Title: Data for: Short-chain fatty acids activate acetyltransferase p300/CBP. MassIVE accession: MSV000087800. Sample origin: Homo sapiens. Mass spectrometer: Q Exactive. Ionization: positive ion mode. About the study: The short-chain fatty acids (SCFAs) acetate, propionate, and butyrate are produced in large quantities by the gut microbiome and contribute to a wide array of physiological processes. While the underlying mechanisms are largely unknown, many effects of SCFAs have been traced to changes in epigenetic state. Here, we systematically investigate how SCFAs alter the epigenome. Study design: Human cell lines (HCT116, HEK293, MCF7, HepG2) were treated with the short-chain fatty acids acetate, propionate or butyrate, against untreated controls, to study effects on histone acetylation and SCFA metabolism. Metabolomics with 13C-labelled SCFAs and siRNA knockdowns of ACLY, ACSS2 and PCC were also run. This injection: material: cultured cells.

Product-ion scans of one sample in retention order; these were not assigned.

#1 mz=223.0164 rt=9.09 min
STRONG [over 25%]: 111.0144 221.0210 223.0166
WEAK [up to 25%]: 112.0176 113.0101 187.0333 188.0419

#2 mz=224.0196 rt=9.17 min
STRONG [over 25%]: 111.0144 113.0101 222.0246 224.0202
WEAK [up to 25%]: 67.0426 80.0504 112.0176 114.0133 187.0332 188.0429 189.0288 189.0448 190.0374

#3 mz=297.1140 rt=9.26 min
STRONG [over 25%]: 297.1143
WEAK [up to 25%]: 57.0710 193.1232 211.0589 221.1182 270.1024 271.0797 277.1804

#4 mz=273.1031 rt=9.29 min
STRONG [over 25%]: 273.1030
WEAK [up to 25%]: 272.1190 273.0722 273.1343

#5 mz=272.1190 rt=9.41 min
STRONG [over 25%]: 272.1190
WEAK [up to 25%]: 272.2956

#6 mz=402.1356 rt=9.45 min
STRONG [over 25%]: 402.1359
WEAK [up to 25%]: 128.0501 146.0605 202.2173 273.1027 374.1289 384.1502 400.1443

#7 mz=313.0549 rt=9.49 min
STRONG [over 25%]: 273.1029 313.0551
WEAK [up to 25%]: 59.0614 209.1177 219.0577 235.0079 253.0186 254.0223 255.0154 297.1146

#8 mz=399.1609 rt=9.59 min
STRONG [over 25%]: 399.1611
WEAK [up to 25%]: 270.1030 271.1063

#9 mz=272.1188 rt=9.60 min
STRONG [over 25%]: 272.1190

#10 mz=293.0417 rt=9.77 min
STRONG [over 25%]: 157.0500 237.0159 252.9929
WEAK [up to 25%]: 111.0143 203.0919 238.0199 239.0112 293.0416

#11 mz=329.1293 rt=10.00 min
STRONG [over 25%]: 187.0332 273.1030
WEAK [up to 25%]: 98.9850 188.0368 219.0052 220.0134 274.1065 296.0318 329.1289

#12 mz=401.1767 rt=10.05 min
STRONG [over 25%]: 289.0979
WEAK [up to 25%]: 232.1128 233.1165 257.1080 273.1030 290.1013 331.1085 332.1117 345.1243 346.1283 359.1398 360.1438 401.1763
